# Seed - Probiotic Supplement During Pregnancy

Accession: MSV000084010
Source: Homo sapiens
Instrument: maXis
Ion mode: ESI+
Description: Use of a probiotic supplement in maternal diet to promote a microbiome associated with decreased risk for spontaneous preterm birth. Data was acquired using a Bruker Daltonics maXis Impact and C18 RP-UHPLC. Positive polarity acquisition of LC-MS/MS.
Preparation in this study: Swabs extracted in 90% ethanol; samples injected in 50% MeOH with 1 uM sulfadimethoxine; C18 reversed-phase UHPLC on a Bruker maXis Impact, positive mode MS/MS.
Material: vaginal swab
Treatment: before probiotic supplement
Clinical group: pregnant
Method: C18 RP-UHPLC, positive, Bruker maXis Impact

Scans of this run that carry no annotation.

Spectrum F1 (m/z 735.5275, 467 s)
184.071:175 185.079:30 615.420:28 733.522:37 735.524:1000

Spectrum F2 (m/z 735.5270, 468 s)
184.071:179 735.525:1000

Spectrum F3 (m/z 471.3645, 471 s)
383.335:56 453.338:113 454.336:38 469.351:70 471.366:1000

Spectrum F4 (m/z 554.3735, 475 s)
517.327:68 518.326:58 551.632:101 554.370:1000

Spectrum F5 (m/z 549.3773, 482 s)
112.046:53 547.337:51 547.376:78 549.377:1000

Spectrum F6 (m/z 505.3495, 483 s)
135.000:39 503.388:43 505.347:1000

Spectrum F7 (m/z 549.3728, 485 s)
546.404:325 547.354:63 547.407:65 549.379:1000

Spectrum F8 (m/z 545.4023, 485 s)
115.073:43 543.374:47 545.403:1000

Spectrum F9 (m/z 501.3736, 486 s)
498.272:77 499.289:41 499.372:134 501.377:1000

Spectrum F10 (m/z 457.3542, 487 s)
455.326:36 457.350:1000

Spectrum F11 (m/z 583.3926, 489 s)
523.337:49 558.010:51 583.391:1000

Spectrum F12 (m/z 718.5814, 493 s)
86.094:102 184.071:1000 185.070:75 715.503:72 718.574:114

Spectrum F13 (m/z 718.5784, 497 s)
86.095:50 184.070:1000 185.071:115 718.579:87

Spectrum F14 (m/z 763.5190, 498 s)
184.074:79 761.528:47 763.523:1000

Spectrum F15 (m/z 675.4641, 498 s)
675.468:1000

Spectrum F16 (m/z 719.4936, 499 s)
184.071:936 185.076:72 717.566:43 719.494:1000

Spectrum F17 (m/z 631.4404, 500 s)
628.458:21 631.441:1000

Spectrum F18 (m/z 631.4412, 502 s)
628.398:11 628.456:11 629.459:15 631.439:1000

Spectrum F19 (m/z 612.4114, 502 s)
283.264:227 317.170:69 609.341:214 610.334:119 612.416:1000

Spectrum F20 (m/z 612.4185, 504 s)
283.259:43 301.211:53 315.098:45 609.344:234 609.412:44 609.468:44 610.348:81 610.392:40
612.414:1000

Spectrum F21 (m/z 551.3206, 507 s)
449.251:67 451.264:93 477.247:132 478.244:63 495.251:37 549.305:52 551.320:1000

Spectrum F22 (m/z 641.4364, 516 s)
640.396:29 641.434:1000

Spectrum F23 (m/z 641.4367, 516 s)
95.086:48 311.291:62 312.297:33 641.438:1000

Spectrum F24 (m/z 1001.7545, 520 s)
1001.755:1000

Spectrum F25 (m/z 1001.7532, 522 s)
1001.755:1000

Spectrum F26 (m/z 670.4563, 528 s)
667.409:80 667.479:39 670.458:1000

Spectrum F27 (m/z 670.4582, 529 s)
184.889:24 283.259:24 667.417:22 667.449:24 670.456:1000

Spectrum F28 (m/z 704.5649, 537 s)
85.098:42 184.071:1000 185.072:53 339.293:56 563.542:474 564.549:204 701.516:82

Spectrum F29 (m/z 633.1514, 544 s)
223.060:12 224.060:9 266.996:7 285.010:7 299.068:7 301.063:7 311.291:7 355.070:11
356.065:9 357.069:23 358.066:8 373.102:11 631.422:6 633.151:1000

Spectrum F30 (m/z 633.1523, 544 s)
223.062:24 281.049:14 282.048:16 283.048:12 283.264:16 299.058:13 341.023:16 343.015:13
355.063:15 356.066:21 357.064:40 358.067:12 631.442:13 633.152:1000

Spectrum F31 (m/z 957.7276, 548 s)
283.262:21 957.730:1000

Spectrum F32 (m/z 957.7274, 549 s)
283.260:21 337.103:19 957.729:1000

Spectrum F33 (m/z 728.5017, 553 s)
85.098:19 164.006:15 184.071:227 339.282:18 542.492:34 563.536:18 589.558:163 590.560:57
683.499:22 684.512:15 725.547:21 725.817:23 726.159:18 728.499:1000

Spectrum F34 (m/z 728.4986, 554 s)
97.102:11 184.072:176 185.075:11 283.262:11 337.103:21 339.289:13 589.555:115 590.564:46
683.501:22 725.505:21 725.834:26 726.157:20 726.522:17 728.500:1000

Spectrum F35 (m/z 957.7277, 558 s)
957.498:10 957.727:1000

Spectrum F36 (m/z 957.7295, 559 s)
184.072:7 283.263:10 957.727:1000

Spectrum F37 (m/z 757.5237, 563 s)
184.071:1000 577.522:43 757.523:155

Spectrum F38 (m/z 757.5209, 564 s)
184.071:1000 185.074:41 757.522:276

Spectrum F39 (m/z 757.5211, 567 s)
184.071:1000 757.520:719

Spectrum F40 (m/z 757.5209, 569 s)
184.071:1000 185.075:45 757.522:523

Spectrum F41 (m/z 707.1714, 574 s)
184.073:50 223.061:10 225.041:8 281.050:8 283.049:10 300.065:8 343.012:8 355.068:14
356.072:17 357.068:25 373.097:9 563.542:42 564.545:14 707.171:1000

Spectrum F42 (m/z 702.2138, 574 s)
184.071:1000 223.062:312 281.053:233 299.064:280 337.273:288 339.288:242 341.018:192 355.069:860
356.068:361 357.066:223 371.102:212 429.086:269 563.536:938 564.542:360

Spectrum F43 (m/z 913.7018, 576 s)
184.069:11 913.700:1000

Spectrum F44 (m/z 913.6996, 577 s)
283.264:14 284.823:6 913.700:1000

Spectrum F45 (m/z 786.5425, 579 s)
184.071:869 185.074:44 783.541:44 784.209:40 786.542:1000

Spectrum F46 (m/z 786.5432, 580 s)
184.071:868 185.074:46 603.537:35 783.877:49 784.211:44 786.542:1000

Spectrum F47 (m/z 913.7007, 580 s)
283.256:7 913.700:1000

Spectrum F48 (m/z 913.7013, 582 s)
283.260:6 913.701:1000

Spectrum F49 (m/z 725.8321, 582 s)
164.004:50 283.265:41 585.516:46 589.548:91 683.502:66 723.572:83 725.830:1000

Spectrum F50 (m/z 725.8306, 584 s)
283.261:100 284.812:35 311.290:43 337.274:50 589.556:73 683.503:58 723.573:57 725.833:1000

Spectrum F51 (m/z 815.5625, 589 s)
284.826:11 815.564:1000

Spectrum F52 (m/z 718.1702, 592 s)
184.072:1000 185.076:82 190.901:71 371.236:94 389.260:79 438.284:145 438.788:92 467.309:126
467.809:137 496.337:93 496.828:74 525.356:71 577.557:237 578.563:75

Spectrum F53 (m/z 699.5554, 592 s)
184.071:113 190.900:45 303.331:40 429.082:41 563.544:79 697.542:40 699.557:1000

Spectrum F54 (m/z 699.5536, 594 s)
190.902:23 264.273:128 282.279:42 284.814:28 308.295:22 339.287:38 520.512:44 563.549:36
697.554:54 699.556:1000

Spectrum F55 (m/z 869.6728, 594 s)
305.973:7 869.675:1000

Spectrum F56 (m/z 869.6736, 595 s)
283.265:9 869.673:1000

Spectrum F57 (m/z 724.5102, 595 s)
164.005:76 190.901:44 496.322:50 683.502:43 722.552:115 724.506:1000

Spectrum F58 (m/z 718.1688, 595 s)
184.071:1000 186.123:81 311.293:66 351.226:104 380.753:71 409.769:122 438.293:104 438.787:86
467.802:90 496.837:70 525.353:66 554.371:96 577.557:208 578.562:69

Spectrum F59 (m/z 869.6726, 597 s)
283.262:8 869.673:1000

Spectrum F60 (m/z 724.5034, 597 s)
164.006:77 685.435:73 691.479:51 721.486:50 724.505:1000

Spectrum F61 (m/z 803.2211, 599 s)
331.201:38 724.493:75 800.535:273 801.040:238 801.531:133 803.222:1000

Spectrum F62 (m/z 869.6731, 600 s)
283.261:7 869.673:1000

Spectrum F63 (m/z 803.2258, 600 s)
117.959:85 186.124:48 190.901:90 800.535:101 800.595:46 801.026:53 801.553:60 803.223:1000

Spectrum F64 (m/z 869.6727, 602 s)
869.492:6 869.675:1000

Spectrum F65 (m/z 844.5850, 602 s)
283.262:472 284.263:47 841.911:20 844.585:1000

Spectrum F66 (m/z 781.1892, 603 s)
146.980:39 184.071:235 223.064:32 281.051:27 300.053:26 341.018:27 355.070:64 356.071:50
357.068:43 358.064:23 359.031:20 643.524:39 644.532:23 781.191:1000

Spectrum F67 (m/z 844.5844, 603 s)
283.262:313 284.265:54 841.913:13 842.268:15 842.920:15 844.584:1000

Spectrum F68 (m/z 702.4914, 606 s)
99.117:36 117.957:62 184.071:78 190.898:42 223.065:49 283.260:44 355.065:36 563.542:201
564.548:47 643.536:43 699.550:123 700.560:85 702.492:1000

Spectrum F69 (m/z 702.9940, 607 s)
184.071:104 190.900:40 355.074:66 356.071:48 563.543:231 564.539:56 643.526:53 699.555:70
702.993:1000

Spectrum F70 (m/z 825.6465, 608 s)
99.078:26 108.083:53 115.072:20 117.090:43 157.119:21 175.131:29 233.174:17 825.646:1000

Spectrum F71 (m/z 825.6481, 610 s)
108.084:9 264.267:14 825.646:1000

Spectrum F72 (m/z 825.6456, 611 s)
825.647:1000

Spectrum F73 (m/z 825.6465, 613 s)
825.647:1000

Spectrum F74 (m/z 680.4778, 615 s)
142.937:527 250.254:39 262.251:47 263.257:41 264.844:57 283.257:46 338.099:50 365.134:61
511.287:44 680.480:1000

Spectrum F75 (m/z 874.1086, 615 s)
283.265:28 870.678:27 872.597:134 874.106:1000

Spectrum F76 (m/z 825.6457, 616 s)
825.646:1000

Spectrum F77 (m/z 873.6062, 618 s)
115.959:8 190.899:10 423.325:14 737.511:9 869.668:9 873.607:1000

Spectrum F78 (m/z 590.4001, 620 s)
142.935:485 511.277:49 587.416:78 588.416:50 590.400:1000

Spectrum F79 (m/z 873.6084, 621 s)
190.902:13 423.327:11 873.605:1000

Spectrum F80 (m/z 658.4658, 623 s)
117.956:67 283.263:40 495.265:55 658.463:1000

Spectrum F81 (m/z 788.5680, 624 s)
117.088:113 166.127:62 175.129:123 184.071:1000 185.076:47 186.125:64 190.900:56 195.146:93
233.171:68 447.295:75 505.338:74 679.461:44 785.162:65 786.610:93

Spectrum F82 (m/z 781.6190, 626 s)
184.071:10 781.619:1000

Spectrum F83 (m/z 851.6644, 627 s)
115.961:15 190.899:23 355.073:13 851.663:1000

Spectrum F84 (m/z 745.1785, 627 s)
184.072:321 185.082:65 311.289:97 337.103:53 605.557:52 745.180:1000

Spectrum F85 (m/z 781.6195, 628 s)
781.619:1000

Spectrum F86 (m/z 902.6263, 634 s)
901.618:42 902.121:48 902.629:1000 902.966:24

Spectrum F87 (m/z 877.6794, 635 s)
99.079:10 108.083:16 115.071:13 117.956:8 157.123:12 175.129:9 233.176:8 310.274:7
877.679:1000

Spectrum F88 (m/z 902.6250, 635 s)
901.614:20 901.891:20 902.516:24 902.626:1000

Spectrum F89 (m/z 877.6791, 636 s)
115.074:13 117.088:6 175.131:11 190.899:11 877.678:1000

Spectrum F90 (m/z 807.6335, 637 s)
175.127:14 190.899:17 803.892:44 804.223:33 807.638:1000

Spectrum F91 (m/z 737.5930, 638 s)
409.263:12 438.285:10 467.302:7 496.336:7 496.840:8 525.347:6 554.876:5 735.160:9
735.482:7 737.592:1000
